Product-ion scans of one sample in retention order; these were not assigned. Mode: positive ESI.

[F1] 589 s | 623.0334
291.9376 (10)
331.9560 (13)
351.9575 (16)
393.9727 (26)
413.9784 (11)
415.9681 (19)
455.9878 (21)
475.9965 (26)
477.9878 (41)
540.0058 (100)
541.0103 (23)
558.0156 (41)
620.7068 (45)
623.0320 (89)

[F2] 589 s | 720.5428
260.1306 (15)
262.1429 (15)
278.1394 (12)
279.1440 (15)
306.1305 (15)
324.1436 (12)
346.2715 (14)
372.2525 (10)
436.2595 (12)
496.2825 (38)
548.3980 (12)
608.4102 (70)
609.4170 (21)
720.5418 (100)

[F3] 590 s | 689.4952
253.1029 (4)
269.1361 (3)
347.1865 (2)
353.1175 (3)
370.3655 (2)
465.2425 (13)
466.2415 (3)
521.2919 (2)
577.3704 (30)
578.3784 (9)
579.3948 (4)
686.4385 (13)
687.4427 (7)
689.4943 (100)

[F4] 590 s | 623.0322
300.2879 (12)
331.9515 (13)
351.9582 (15)
393.9707 (32)
413.9788 (12)
415.9667 (23)
455.9853 (22)
475.9972 (28)
477.9890 (44)
540.0075 (100)
541.0056 (13)
558.0154 (43)
620.7084 (45)
623.0345 (98)

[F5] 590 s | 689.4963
98.9950 (2)
153.0605 (2)
197.0848 (2)
229.1982 (2)
353.1149 (2)
465.2472 (16)
466.2353 (4)
577.3748 (37)
578.3737 (11)
579.3759 (7)
579.4164 (2)
686.4496 (11)
687.4397 (2)
689.4974 (100)

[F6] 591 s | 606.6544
267.2674 (10)
270.3208 (2)
283.2752 (4)
284.3297 (6)
296.3243 (11)
296.3620 (2)
300.3296 (3)
323.3304 (8)
324.3514 (3)
352.3937 (8)
590.6669 (6)
591.6132 (4)
604.6387 (6)
606.6545 (100)

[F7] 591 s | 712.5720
149.0607 (16)
195.0695 (19)
221.0457 (27)
239.0564 (100)
241.0747 (10)
295.1203 (10)
313.1292 (16)
433.3032 (32)
495.2614 (17)
496.2696 (11)
497.2751 (9)
551.3379 (10)
552.3289 (20)
608.4006 (12)

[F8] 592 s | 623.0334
311.9481 (11)
331.9543 (11)
353.9544 (9)
393.9684 (17)
413.9804 (16)
415.9717 (18)
455.9861 (24)
475.9957 (29)
477.9918 (43)
540.0052 (100)
541.0009 (11)
558.0149 (31)
620.7032 (50)
623.0327 (88)

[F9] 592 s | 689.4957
169.0534 (10)
241.0725 (30)
242.0734 (6)
297.1362 (8)
465.2457 (11)
466.2542 (5)
467.2570 (18)
577.3752 (26)
578.3715 (5)
579.3869 (39)
580.4112 (8)
686.4355 (21)
687.4600 (7)
689.4996 (100)

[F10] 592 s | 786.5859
107.0522 (3)
124.0860 (4)
184.0766 (11)
279.0841 (3)
336.1450 (3)
551.3282 (4)
552.3253 (3)
607.3757 (5)
608.3918 (3)
672.4409 (4)
674.4633 (20)
675.4572 (4)
784.5717 (12)
786.5867 (100)

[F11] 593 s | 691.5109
224.0626 (1)
319.1906 (1)
465.2427 (5)
467.2607 (7)
468.2767 (1)
505.3163 (2)
522.3031 (1)
523.3212 (1)
577.3679 (7)
579.3815 (19)
580.3920 (7)
581.3901 (1)
689.4994 (31)
691.5103 (100)

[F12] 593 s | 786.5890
123.1012 (4)
143.0895 (3)
147.1202 (4)
184.0744 (11)
219.1751 (4)
544.3179 (4)
547.3813 (3)
551.3389 (3)
568.4194 (6)
674.4544 (14)
675.4691 (7)
678.4484 (3)
784.5698 (15)
786.5861 (100)

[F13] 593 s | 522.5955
198.1834 (3)
208.2062 (21)
209.2085 (6)
267.2640 (3)
268.2976 (5)
271.3145 (3)
282.3097 (8)
296.3350 (4)
328.3545 (7)
356.3847 (5)
370.4066 (3)
520.5658 (4)
520.5815 (5)
522.5936 (100)

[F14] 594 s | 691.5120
335.1056 (3)
353.1169 (3)
465.2397 (9)
466.2441 (3)
521.2862 (2)
577.3709 (14)
578.3699 (6)
578.4068 (4)
579.3834 (21)
580.3926 (8)
581.3965 (3)
635.4343 (2)
689.4969 (52)
691.5104 (100)

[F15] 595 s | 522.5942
180.1782 (7)
208.2060 (7)
239.2419 (3)
256.2707 (3)
267.2621 (3)
268.2966 (6)
270.3177 (7)
282.3157 (4)
296.3371 (3)
328.3564 (7)
356.3888 (3)
370.4017 (4)
520.5449 (3)
522.5942 (100)

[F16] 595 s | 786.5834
97.1074 (3)
124.0912 (3)
184.0713 (14)
195.0061 (4)
489.3591 (5)
551.3312 (6)
560.3102 (7)
562.3320 (5)
672.4468 (17)
674.4601 (24)
675.4545 (9)
784.4897 (5)
784.5679 (16)
786.5876 (100)

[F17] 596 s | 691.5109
354.3732 (3)
465.2420 (12)
466.2566 (3)
467.2578 (4)
535.2991 (3)
536.2912 (3)
577.3660 (19)
578.3651 (9)
579.3873 (23)
580.3962 (6)
581.3988 (3)
689.4335 (3)
689.4939 (58)
691.5102 (100)

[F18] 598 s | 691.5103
459.3106 (3)
465.2423 (8)
466.2284 (3)
467.2429 (7)
523.2992 (3)
577.3729 (29)
578.3824 (8)
579.3441 (5)
579.3953 (11)
581.4024 (3)
633.4285 (3)
688.5750 (3)
689.4992 (100)
691.5098 (69)

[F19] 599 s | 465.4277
107.0548 (3)
114.0973 (3)
165.0079 (3)
182.1577 (2)
183.1738 (4)
209.0808 (5)
209.1146 (2)
271.3232 (3)
296.3295 (2)
311.2998 (3)
338.3815 (4)
405.3997 (2)
420.1943 (3)
465.4271 (100)

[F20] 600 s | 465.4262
109.0819 (4)
111.0861 (5)
137.1006 (4)
177.0897 (4)
210.1544 (5)
242.2796 (4)
268.2855 (4)
338.3817 (6)
347.3682 (4)
406.3818 (4)
407.2115 (4)
463.2732 (4)
463.4622 (5)
465.4267 (100)

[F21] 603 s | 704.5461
190.1236 (37)
245.1159 (28)
276.1589 (18)
286.1431 (73)
287.1481 (12)
304.1534 (66)
322.1634 (100)
350.1576 (43)
434.2895 (61)
435.2907 (19)
462.2824 (46)
493.2536 (13)
549.3158 (15)
704.5374 (24)

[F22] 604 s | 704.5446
188.1096 (13)
190.1234 (66)
245.1173 (35)
276.1611 (14)
286.1418 (90)
304.1549 (81)
322.1653 (100)
323.1670 (18)
350.1572 (66)
351.1642 (17)
434.2891 (57)
435.2889 (16)
462.2823 (30)
704.5345 (24)

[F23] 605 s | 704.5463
190.1238 (54)
245.1171 (36)
263.1290 (12)
276.1578 (15)
286.1427 (92)
287.1464 (21)
304.1534 (69)
322.1634 (100)
323.1699 (13)
350.1595 (74)
351.1618 (19)
434.2912 (42)
435.2917 (13)
462.2830 (37)

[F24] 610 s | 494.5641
112.1142 (3)
190.9970 (3)
240.2700 (4)
242.2874 (6)
268.2973 (4)
270.3178 (6)
272.2934 (4)
282.3137 (6)
284.3391 (5)
300.3256 (12)
338.3758 (13)
356.3821 (3)
492.5493 (11)
494.5635 (100)

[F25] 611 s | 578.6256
216.2330 (4)
239.2370 (5)
270.3174 (11)
295.2990 (7)
296.2954 (7)
296.3327 (9)
300.3228 (17)
312.3615 (5)
326.3801 (8)
352.3880 (6)
562.6274 (5)
576.6057 (7)
576.6414 (11)
578.6301 (100)

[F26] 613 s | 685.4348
685.4375 (100)

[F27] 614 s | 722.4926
439.2039 (14)
495.2645 (66)
496.2677 (23)
497.2696 (4)
551.3271 (68)
552.3334 (23)
553.3344 (5)
607.3910 (51)
608.3928 (20)
609.3992 (4)
663.4541 (29)
664.4554 (12)
685.4349 (100)
686.4384 (5)

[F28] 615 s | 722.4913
439.2017 (14)
495.2653 (68)
496.2682 (20)
497.2729 (4)
551.3277 (63)
552.3300 (22)
553.3373 (5)
607.3912 (44)
608.3923 (18)
609.3936 (4)
663.4528 (22)
664.4568 (9)
685.4354 (100)
686.4398 (6)

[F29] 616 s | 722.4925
439.2027 (9)
495.2646 (39)
496.2697 (12)
497.2696 (2)
551.3283 (39)
552.3331 (14)
553.3352 (2)
607.3915 (27)
608.3955 (11)
609.3981 (2)
663.4536 (13)
664.4589 (5)
685.4365 (100)
686.4405 (6)

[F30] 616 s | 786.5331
122.0995 (3)
123.0968 (7)
124.0906 (100)
125.0878 (14)
126.0918 (2)
439.1976 (3)
495.2640 (12)
496.2671 (5)
551.3265 (16)
552.3310 (5)
607.3887 (11)
608.3964 (5)
663.4520 (9)
664.4565 (3)

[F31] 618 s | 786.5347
123.0954 (5)
124.0906 (100)
125.0865 (15)
184.0750 (2)
439.2015 (3)
495.2613 (10)
496.2819 (3)
551.3284 (15)
552.3318 (4)
607.3914 (15)
608.3912 (7)
609.3961 (2)
663.4553 (6)
664.4470 (2)

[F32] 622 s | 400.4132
114.1317 (7)
117.9670 (10)
160.1064 (6)
282.3118 (100)
283.3158 (29)
284.3244 (21)
285.3390 (9)
300.3279 (12)
301.3362 (10)
314.3370 (7)
344.3486 (49)
368.3901 (5)
398.2411 (10)

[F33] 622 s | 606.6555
267.2698 (5)
268.2690 (5)
282.3145 (3)
284.2973 (4)
284.3273 (3)
296.3318 (13)
300.3152 (3)
323.3277 (6)
324.3377 (2)
352.3856 (5)
590.6730 (4)
591.6774 (2)
604.6370 (3)
606.6509 (100)

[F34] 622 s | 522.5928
114.0983 (3)
239.2348 (4)
256.3106 (3)
267.2691 (3)
268.3005 (4)
270.3197 (9)
282.3132 (4)
284.3312 (3)
296.3344 (3)
328.3555 (10)
352.3515 (7)
370.3620 (3)
520.5755 (5)
522.5944 (100)

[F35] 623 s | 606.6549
267.2689 (12)
282.2803 (3)
284.3004 (5)
284.3273 (5)
296.3289 (11)
323.3282 (9)
326.3765 (3)
338.3773 (4)
352.3960 (15)
353.4004 (3)
590.6647 (4)
604.6329 (4)
604.6759 (4)
606.6552 (100)

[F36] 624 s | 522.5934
239.2417 (4)
267.2696 (2)
268.2699 (4)
268.2988 (6)
270.3181 (11)
282.3188 (5)
296.3348 (5)
300.3259 (3)
328.3570 (8)
352.3564 (9)
356.3865 (6)
370.4082 (3)
520.5786 (6)
522.5936 (100)

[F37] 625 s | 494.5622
127.1236 (4)
268.3037 (6)
270.3108 (3)
282.3159 (6)
284.3306 (6)
300.3262 (12)
338.3765 (8)
342.3691 (7)
352.3975 (3)
357.3872 (4)
394.4054 (3)
492.3751 (3)
492.5404 (12)
494.5630 (100)

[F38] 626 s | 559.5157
111.1137 (1)
142.1635 (1)
155.0223 (1)
206.1926 (1)
212.1987 (1)
219.1737 (3)
234.2199 (1)
272.1770 (1)
281.2913 (1)
284.3354 (1)
419.2402 (1)
461.0887 (2)
494.2870 (1)
559.5153 (100)

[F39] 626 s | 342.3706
142.1609 (3)
212.2392 (3)
226.2539 (4)
240.2702 (6)
254.2859 (43)
255.2906 (10)
256.2965 (4)
272.2942 (22)
273.2994 (5)
282.3190 (5)
299.2811 (3)
300.3357 (3)
340.3934 (100)
342.3709 (4)

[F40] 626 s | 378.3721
123.1254 (3)
141.9956 (3)
178.1451 (3)
235.1297 (2)
336.1464 (2)
362.3898 (2)
376.3032 (2)
376.3605 (3)
378.3723 (100)

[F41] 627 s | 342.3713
198.2239 (4)
212.2384 (4)
240.2713 (4)
254.2815 (58)
255.2875 (14)
256.2927 (5)
272.2985 (40)
273.2980 (6)
282.3118 (11)
284.2962 (5)
310.3407 (12)
340.3470 (4)
340.3931 (100)
342.3735 (12)

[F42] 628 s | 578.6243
95.0918 (5)
267.2767 (6)
268.2926 (6)
270.3139 (9)
282.2797 (12)
284.3256 (5)
296.3279 (17)
297.3351 (6)
300.3268 (11)
324.3516 (9)
326.3723 (9)
352.3930 (10)
576.6439 (16)
578.6253 (100)

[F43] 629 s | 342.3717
100.1192 (7)
114.1336 (4)
212.2336 (4)
226.2553 (4)
240.2728 (8)
254.2846 (100)
255.2863 (19)
256.2983 (6)
272.2941 (60)
273.2982 (14)
282.3152 (16)
310.3440 (7)
340.3919 (98)
342.3747 (11)

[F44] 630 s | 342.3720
142.1603 (6)
212.2367 (9)
226.2551 (6)
240.2680 (14)
254.2838 (96)
255.2850 (32)
256.2977 (16)
272.2944 (59)
273.2954 (9)
274.3074 (5)
282.3138 (8)
310.3445 (16)
340.3914 (100)
342.3747 (13)

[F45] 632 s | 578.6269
254.2911 (5)
267.2689 (7)
268.2975 (5)
270.3123 (8)
282.3173 (5)
295.3040 (6)
296.3300 (11)
300.3233 (15)
324.3644 (14)
326.3871 (5)
352.3925 (5)
562.6236 (5)
576.6417 (19)
578.6337 (100)

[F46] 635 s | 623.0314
282.2815 (18)
300.2870 (11)
300.3272 (29)
393.9719 (26)
395.9628 (11)
413.9675 (13)
455.9927 (21)
475.9952 (26)
477.9890 (41)
540.0049 (94)
541.0017 (13)
558.0202 (32)
620.7061 (100)
623.0292 (75)

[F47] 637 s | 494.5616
185.2011 (4)
216.2384 (5)
240.2754 (5)
268.2943 (5)
282.3155 (6)
284.3364 (9)
296.3244 (4)
300.3239 (14)
338.3802 (13)
342.3663 (4)
356.3875 (8)
370.4120 (7)
492.5464 (8)
494.5619 (100)

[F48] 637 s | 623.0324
282.2753 (15)
282.3182 (12)
289.9424 (14)
300.2870 (19)
300.3187 (19)
413.9694 (16)
415.9684 (19)
455.9871 (16)
477.9899 (31)
520.0023 (12)
540.0068 (98)
558.0135 (26)
620.7070 (100)
623.0273 (58)

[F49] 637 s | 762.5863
128.0416 (12)
164.0110 (17)
306.1370 (11)
334.1269 (10)
362.1929 (16)
390.1852 (12)
426.2026 (10)
494.3457 (17)
538.3411 (26)
539.3372 (10)
606.4637 (10)
650.4589 (29)
651.4611 (38)
762.5878 (100)

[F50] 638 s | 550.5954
267.2660 (12)
268.2903 (3)
282.3143 (3)
284.3286 (8)
296.3287 (22)
297.3329 (6)
298.3048 (4)
298.3476 (4)
300.3266 (3)
339.3763 (2)
534.5823 (7)
548.5693 (4)
548.6128 (7)
550.5900 (100)

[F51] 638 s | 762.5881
101.0768 (9)
164.0111 (15)
262.1423 (13)
306.1336 (11)
362.1927 (10)
426.2099 (9)
448.3341 (9)
538.3366 (19)
539.3479 (13)
606.4745 (8)
621.4825 (9)
650.4551 (51)
651.4715 (19)
762.5880 (100)

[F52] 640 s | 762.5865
101.0769 (19)
164.0090 (13)
236.1482 (8)
306.1318 (15)
334.1267 (14)
380.2064 (10)
492.3301 (9)
538.3294 (17)
599.5007 (8)
606.4686 (9)
650.4617 (61)
651.4714 (13)
652.4643 (8)
762.5914 (100)

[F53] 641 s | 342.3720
156.1821 (5)
188.2067 (5)
189.2165 (4)
241.1090 (4)
254.2822 (13)
255.2871 (9)
268.2484 (4)
272.2610 (7)
272.2960 (42)
273.2756 (8)
273.2982 (8)
282.3122 (8)
310.3442 (24)
340.3950 (100)

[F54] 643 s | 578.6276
239.2359 (5)
270.3132 (6)
282.3062 (4)
284.3341 (5)
295.3083 (7)
296.2939 (8)
296.3324 (9)
297.3369 (5)
300.3290 (12)
324.3604 (5)
326.3825 (7)
562.6287 (6)
576.6432 (20)
578.6266 (100)

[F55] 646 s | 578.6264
109.1009 (6)
270.3136 (14)
296.3311 (7)
300.2939 (5)
300.3255 (11)
323.3284 (6)
324.3506 (5)
325.3728 (5)
326.3722 (5)
327.3886 (5)
352.3885 (5)
562.6324 (7)
576.6387 (14)
578.6270 (100)

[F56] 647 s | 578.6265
239.2339 (5)
268.3013 (6)
272.2955 (4)
282.3156 (5)
295.2991 (6)
296.3167 (11)
300.3277 (17)
324.3633 (8)
326.3842 (4)
352.3916 (9)
562.6303 (5)
563.6291 (6)
576.6432 (15)
578.6279 (100)

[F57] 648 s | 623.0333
282.2801 (13)
289.9444 (16)
300.2885 (28)
300.3256 (19)
331.9487 (12)
373.9656 (13)
393.9672 (26)
455.9863 (15)
475.9956 (20)
477.9946 (40)
540.0089 (93)
558.0132 (21)
620.7068 (100)
623.0333 (91)

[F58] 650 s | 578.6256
267.2698 (5)
268.2964 (5)
270.3124 (7)
271.3113 (6)
282.3195 (5)
284.3315 (7)
296.3053 (5)
296.3317 (10)
300.3240 (9)
324.3637 (6)
326.3812 (7)
327.3833 (5)
576.6446 (21)
578.6265 (100)

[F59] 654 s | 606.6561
267.2648 (6)
270.3060 (4)
284.3010 (3)
296.3307 (12)
300.3278 (6)
323.3291 (8)
324.3214 (4)
340.3934 (3)
352.3987 (9)
353.4022 (3)
356.3928 (3)
590.6563 (4)
604.6472 (5)
606.6528 (100)

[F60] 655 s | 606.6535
109.1070 (3)
267.2675 (11)
284.3372 (2)
296.3302 (6)
297.3384 (4)
300.3257 (2)
323.3315 (11)
340.3923 (3)
352.3418 (2)
352.3956 (9)
590.6694 (5)
591.6511 (2)
604.6589 (3)
606.6558 (100)

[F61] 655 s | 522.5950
239.2334 (2)
268.3099 (2)
270.3126 (3)
271.3123 (3)
284.3340 (3)
296.3349 (4)
323.3343 (3)
328.3562 (4)
352.3898 (2)
354.3711 (3)
356.3876 (3)
370.3683 (3)
520.5815 (9)
522.5932 (100)

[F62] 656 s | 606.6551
267.2681 (8)
268.2700 (3)
270.3063 (2)
282.3208 (3)
296.3276 (13)
300.3253 (5)
323.3289 (10)
324.3340 (3)
352.3947 (6)
353.3959 (2)
590.6553 (6)
604.6222 (2)
604.6609 (4)
606.6533 (100)

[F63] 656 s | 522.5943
109.1067 (3)
267.2737 (3)
268.2997 (5)
270.3144 (4)
271.3278 (3)
282.3159 (3)
296.3319 (5)
328.3555 (5)
329.3666 (2)
356.3892 (3)
370.3592 (2)
506.5598 (3)
520.5756 (5)
522.5929 (100)

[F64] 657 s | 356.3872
282.3149 (6)
300.3252 (68)
301.3274 (13)
310.3455 (6)
354.4082 (100)

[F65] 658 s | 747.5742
184.0770 (2)
209.1160 (2)
241.0753 (2)
393.1802 (5)
463.2865 (5)
505.3193 (3)
521.3149 (7)
523.3268 (8)
633.4315 (8)
634.4422 (4)
635.4521 (19)
636.4548 (9)
745.5544 (24)
747.5739 (100)

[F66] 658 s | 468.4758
120.9677 (5)
198.2220 (6)
230.2036 (5)
278.2813 (12)
280.3077 (10)
282.3142 (8)
296.2936 (100)
297.3000 (7)
314.2398 (5)
314.3026 (55)
315.3116 (15)
466.4107 (5)
466.4872 (8)
466.5305 (45)

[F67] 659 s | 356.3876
282.3138 (9)
283.3194 (2)
300.3255 (100)
301.3285 (18)
310.3463 (2)
354.4085 (66)

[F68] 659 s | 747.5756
120.9742 (2)
242.0753 (1)
243.0610 (1)
463.2796 (2)
505.3266 (2)
523.2719 (1)
523.3272 (8)
633.4421 (4)
634.4321 (2)
635.4467 (19)
636.4666 (4)
637.4672 (2)
745.5587 (7)
747.5768 (100)

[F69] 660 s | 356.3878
282.3148 (10)
283.3191 (3)
300.3259 (100)
301.3297 (22)
302.3324 (2)
354.4098 (50)

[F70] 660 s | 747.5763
153.1366 (5)
184.0771 (5)
277.1078 (4)
406.2978 (4)
468.4607 (5)
521.3085 (14)
523.3137 (5)
633.4297 (14)
634.4440 (16)
635.4385 (25)
637.4567 (5)
745.5586 (93)
745.6344 (6)
747.5702 (100)

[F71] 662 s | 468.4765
95.0888 (9)
97.1080 (8)
144.1292 (6)
267.2667 (12)
280.2995 (30)
284.3305 (8)
296.2941 (100)
297.2939 (11)
298.3084 (69)
314.3032 (80)
315.3069 (16)
316.3232 (6)
352.3523 (11)
466.5324 (62)

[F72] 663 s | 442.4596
100.0844 (10)
226.2563 (10)
282.3166 (12)
300.3329 (18)
338.3769 (100)
339.3800 (24)
340.3960 (77)
341.3954 (34)
353.3852 (9)
354.3690 (14)
356.3880 (64)
394.4276 (11)
424.4493 (10)
425.4546 (9)

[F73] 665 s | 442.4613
97.1103 (8)
107.0940 (9)
185.2096 (8)
310.3363 (7)
338.3774 (85)
339.3787 (23)
340.3901 (100)
341.3957 (46)
342.4085 (10)
355.3701 (7)
356.3859 (67)
357.3938 (28)
394.4370 (7)
424.4507 (11)

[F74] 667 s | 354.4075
268.2944 (2)
282.3128 (1)
288.1180 (1)
300.3254 (21)
301.3279 (3)
310.3436 (1)
338.3390 (1)
354.4075 (100)

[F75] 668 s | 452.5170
100.0837 (1)
112.1200 (2)
115.9720 (1)
172.2180 (1)
200.2389 (3)
282.3148 (6)
283.3188 (2)
284.3311 (12)
298.3091 (2)
300.3293 (9)
328.3553 (1)
338.3747 (1)
366.4085 (2)
452.5165 (100)

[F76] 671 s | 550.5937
267.2658 (8)
268.2835 (2)
284.3268 (3)
296.3300 (19)
297.3326 (2)
298.3089 (2)
298.3463 (3)
300.3266 (3)
301.3223 (2)
534.5612 (2)
534.5967 (5)
548.5719 (2)
548.6131 (5)
550.5961 (100)

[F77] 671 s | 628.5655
123.1217 (4)
165.0661 (5)
200.1437 (5)
282.2837 (6)
300.3042 (4)
327.0375 (5)
478.5651 (5)
589.6354 (5)
628.5656 (100)

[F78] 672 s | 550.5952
151.1541 (2)
267.2670 (13)
268.2741 (4)
270.3263 (3)
272.2988 (3)
282.3154 (4)
284.3240 (5)
296.3310 (21)
297.3391 (5)
300.3295 (2)
356.3828 (3)
534.5813 (5)
548.6079 (7)
550.5988 (100)

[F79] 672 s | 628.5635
116.0717 (5)
135.9729 (5)
153.0692 (7)
193.1139 (5)
277.2141 (5)
283.2726 (5)
301.2946 (9)
369.3922 (5)
607.6527 (5)
628.5656 (100)

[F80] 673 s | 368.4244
174.1873 (4)
174.9854 (7)
212.2393 (5)
219.1718 (5)
221.1186 (5)
226.2317 (5)
229.1729 (5)
231.1010 (5)
238.2648 (6)
241.2749 (5)
266.2912 (5)
298.3020 (11)
368.4229 (100)

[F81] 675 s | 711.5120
137.0961 (5)
311.3044 (5)
361.2707 (5)
371.1836 (5)
413.2910 (5)
495.2655 (14)
496.2814 (10)
551.3333 (7)
607.3969 (11)
608.3865 (12)
643.5272 (100)
644.5237 (52)
645.5452 (9)
663.4468 (10)

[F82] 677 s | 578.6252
267.2681 (8)
270.3174 (9)
295.2987 (4)
296.3281 (10)
300.3255 (25)
310.3461 (4)
324.3556 (9)
326.3805 (9)
340.3975 (4)
352.3919 (5)
562.6137 (4)
563.6115 (4)
576.6366 (12)
578.6236 (100)

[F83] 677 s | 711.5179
339.2897 (9)
495.2613 (13)
496.2675 (12)
551.3142 (12)
551.3567 (5)
552.3238 (7)
589.5129 (6)
608.4023 (5)
643.5284 (100)
644.4751 (6)
644.5333 (25)
645.5142 (14)
663.4428 (9)
664.4635 (9)

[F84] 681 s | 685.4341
174.0227 (8)
175.0305 (6)
193.0090 (5)
237.1546 (6)
327.2287 (5)
343.2183 (6)
474.3762 (6)
685.4393 (100)

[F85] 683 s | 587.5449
175.0157 (2)
177.0933 (2)
206.1929 (2)
278.2711 (3)
299.1985 (2)
312.3239 (2)
313.2985 (2)
338.3754 (2)
587.5424 (100)

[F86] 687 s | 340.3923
181.0906 (6)
211.1135 (5)
314.3345 (5)
338.3679 (5)
340.3910 (100)

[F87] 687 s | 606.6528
267.2682 (6)
282.2782 (4)
284.3274 (7)
296.3300 (10)
300.3234 (3)
310.3063 (4)
323.3321 (6)
326.3744 (3)
352.3912 (10)
353.3947 (3)
590.6579 (6)
591.6537 (3)
604.6746 (3)
606.6542 (100)

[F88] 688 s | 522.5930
109.1051 (3)
166.9857 (2)
239.2367 (2)
268.2987 (4)
270.2924 (2)
270.3148 (4)
282.3062 (2)
284.3329 (4)
296.3343 (3)
328.3521 (5)
354.3675 (3)
371.4112 (2)
520.5792 (5)
522.5940 (100)

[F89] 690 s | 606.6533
123.0441 (3)
267.2682 (11)
284.3383 (3)
296.3315 (6)
297.3402 (4)
298.3073 (4)
310.3175 (3)
323.3322 (6)
340.3874 (3)
352.3898 (8)
590.6645 (5)
591.6537 (3)
604.6549 (3)
606.6546 (100)

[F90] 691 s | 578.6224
236.2337 (8)
268.2762 (7)
270.3095 (11)
295.2939 (8)
296.3291 (16)
300.3284 (16)
323.3293 (6)
324.3607 (12)
326.3769 (12)
328.3645 (10)
352.3880 (6)
562.6368 (10)
576.6431 (18)
578.6295 (100)

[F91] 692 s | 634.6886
211.1018 (7)
219.0316 (8)
249.0350 (6)
268.2961 (7)
272.2958 (13)
296.2917 (9)
300.3228 (7)
310.3627 (6)
323.3393 (8)
352.3511 (7)
356.3909 (20)
593.0507 (6)
632.6882 (8)
634.6841 (100)

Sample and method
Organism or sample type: Trachymyrmex septentrionalis
Acquired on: impact
This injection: extract: dichloromethane-methanol 2:1; material: ant; treatment: Trichoderma sp. JKS1921
Title: Trachymyrmex septentrionalis fungus garden colonized with Trichoderma sp JKS1879 JKS1921 and JKS1884
Tags: Fungus garden, Trichoderma
